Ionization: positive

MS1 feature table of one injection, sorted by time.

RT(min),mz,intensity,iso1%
15.37,627.565,8.1e1,-
15.37,397.347,7.9e1,-
15.37,414.405,6.9e1,-
15.37,691.692,4.6e1,-
15.37,102.090,3.4e1,-
15.38,463.403,1.4e2,-
15.38,422.375,1.4e2,-
15.38,113.021,1.3e2,-
15.38,451.404,1.2e2,-
15.38,540.449,1.2e2,-
15.38,670.618,1.1e2,-
15.38,668.620,8.0e1,-
15.38,458.471,7.6e1,-
15.38,663.657,6.8e1,-
15.38,665.675,6.8e1,-
15.38,270.287,5.1e1,-
15.38,313.912,5.0e1,-
15.38,156.995,4.8e1,-
15.38,672.531,4.4e1,-
15.38,368.325,3.8e1,-
15.39,469.454,1.7e2,-
15.39,617.583,1.1e2,-
15.39,603.568,1.1e2,-
15.39,408.365,9.9e1,-
15.39,672.642,9.8e1,-
15.39,554.458,9.4e1,-
15.39,541.558,9.3e1,-
15.39,407.343,7.3e1,-
15.39,395.348,5.7e1,-
15.39,354.303,4.8e1,-
15.39,338.349,4.5e1,-
15.39,224.996,3.9e1,-
15.40,424.384,1.5e2,-
15.40,410.366,1.4e2,-
15.40,513.522,1.4e2,-
15.40,615.567,8.3e1,-
15.40,659.612,7.8e1,-
15.40,611.625,7.7e1,-
15.40,702.686,6.3e1,-
15.40,810.535,6.2e1,-
15.40,718.703,4.1e1,-
15.41,451.409,1.2e2,-
15.41,569.484,8.5e1,-
15.41,366.323,8.3e1,-
15.41,486.504,7.9e1,-
15.41,555.466,7.4e1,-
15.41,675.654,7.1e1,-
15.41,652.579,6.9e1,-
15.41,659.507,6.0e1,-
15.41,351.276,5.9e1,-
15.41,685.634,5.7e1,-
15.41,471.362,5.6e1,-
15.41,383.344,5.4e1,-
15.41,158.970,5.1e1,-
15.41,418.343,4.8e1,-
15.41,341.294,3.6e1,-
15.42,474.406,1.3e2,-
15.42,651.658,8.4e1,-
15.42,528.546,7.7e1,-
15.42,810.543,7.2e1,-
15.42,379.309,6.9e1,-
15.42,444.358,5.2e1,-
15.42,553.432,4.9e1,-
15.42,378.338,4.6e1,-
15.42,583.599,7.7e1,-
15.42,663.648,7.3e1,-
15.42,441.430,6.5e1,-
15.42,703.676,3.9e1,-
15.43,542.458,1.8e2,-
15.43,642.590,1.6e2,-
15.43,617.575,1.1e2,-
15.43,455.441,9.5e1,-
15.43,655.589,6.2e1,-
15.43,472.388,6.1e1,-
15.43,679.696,4.4e1,-
15.43,352.297,4.3e1,-
15.43,256.272,3.7e1,-
15.43,327.269,3.4e1,-
15.44,553.547,1.8e2,-
15.44,526.434,1.5e2,-
15.44,652.668,9.8e1,-
15.44,661.633,9.5e1,-
15.44,446.372,8.5e1,-
15.44,363.290,5.8e1,-
15.44,245.888,5.5e1,-
15.44,673.644,5.5e1,-
15.44,629.469,5.3e1,-
15.44,384.354,4.7e1,-
15.44,711.643,3.7e1,-
15.45,453.421,1.5e2,-
15.45,529.447,1.4e2,-
15.45,499.508,1.3e2,-
15.45,688.666,1.1e2,-
15.45,460.390,1.0e2,-
15.45,425.386,1.0e2,-
15.45,286.910,5.5e1,-
15.45,706.698,5.1e1,-
15.45,241.892,4.9e1,-
15.46,607.596,1.5e2,-
15.46,491.438,1.5e2,-
15.46,451.402,1.4e2,-
15.46,603.563,1.3e2,-
15.46,645.606,1.2e2,-
15.46,471.473,1.0e2,-
15.46,501.413,9.7e1,-
15.46,473.388,9.6e1,-
15.46,596.510,8.9e1,-
15.46,597.517,7.5e1,-
15.46,458.376,6.3e1,-
15.46,363.282,5.9e1,-
15.46,393.319,5.1e1,-
15.46,365.289,4.8e1,-
15.46,443.449,4.6e1,-
15.46,383.349,4.5e1,-
15.46,361.253,4.2e1,-
15.46,430.444,4.0e1,-
15.46,430.346,3.9e1,-
15.46,367.319,3.9e1,-
15.47,646.624,1.9e2,-
15.47,143.966,1.8e2,-
15.47,559.505,1.7e2,-
15.47,650.657,1.6e2,-
15.47,141.965,1.5e2,-
15.47,271.279,1.2e2,-
15.47,640.570,1.1e2,-
15.47,500.425,1.0e2,-
15.47,486.404,1.0e2,-
15.47,569.583,8.2e1,-
15.47,746.558,7.9e1,-
15.47,597.507,7.8e1,-
15.47,716.698,5.4e1,-
15.48,475.404,1.2e2,-
15.48,459.363,9.7e1,-
15.48,473.374,8.8e1,-
15.48,409.358,8.6e1,-
15.48,690.687,8.5e1,-
15.48,457.350,7.7e1,-
15.48,142.996,7.4e1,-
15.48,569.470,6.9e1,-
15.48,680.699,6.3e1,-
15.48,718.714,4.4e1,-
15.48,378.322,3.9e1,-
15.48,271.282,1.3e2,-
15.48,391.298,1.1e2,-
15.48,643.586,9.3e1,-
15.48,611.626,7.6e1,-
15.48,443.337,7.3e1,-
15.48,501.526,3.7e1,-
15.49,656.602,1.3e2,-
15.49,587.536,1.3e2,-
15.49,645.614,9.9e1,-
15.49,629.579,9.2e1,-
15.49,457.455,6.6e1,-
15.49,444.355,5.7e1,-
15.50,658.629,1.4e2,-
15.50,585.510,1.2e2,-
15.50,421.358,1.0e2,-
15.50,702.539,9.3e1,-
15.50,610.520,9.3e1,-
15.50,658.507,9.1e1,-
15.50,696.634,7.3e1,-
15.50,339.279,5.9e1,-
15.50,413.392,5.5e1,-
15.51,637.636,1.1e2,-
15.51,432.360,6.6e1,-
15.51,444.464,5.0e1,-
15.51,730.556,3.8e1,-
15.51,430.440,3.8e1,-
15.52,642.582,1.7e2,-
15.52,613.550,1.1e2,-
15.52,657.601,8.5e1,-
15.52,394.346,7.1e1,-
15.52,677.663,6.4e1,-
15.52,395.352,4.8e1,-
15.53,573.516,1.7e2,-
15.53,447.367,1.2e2,-
15.53,540.447,8.4e1,-
15.53,513.421,8.4e1,-
15.53,145.961,8.1e1,-
15.53,113.969,5.0e1,-
15.53,626.570,1.6e2,-
15.53,652.679,1.0e2,-
15.53,397.346,7.4e1,-
15.53,714.665,7.3e1,-
15.53,671.623,7.0e1,-
15.54,650.647,1.7e2,-
15.54,617.583,1.2e2,-
15.54,442.442,1.1e2,-
15.54,486.498,9.6e1,-
15.54,514.543,9.2e1,-
15.54,703.549,6.6e1,-
15.54,457.464,5.8e1,-
15.54,703.697,4.0e1,-
15.54,515.536,3.6e1,-
15.55,489.419,1.2e2,-
15.55,684.625,1.0e2,-
15.55,354.305,6.8e1,-
15.55,704.701,6.1e1,-
15.55,666.580,5.9e1,-
15.55,402.312,4.3e1,-
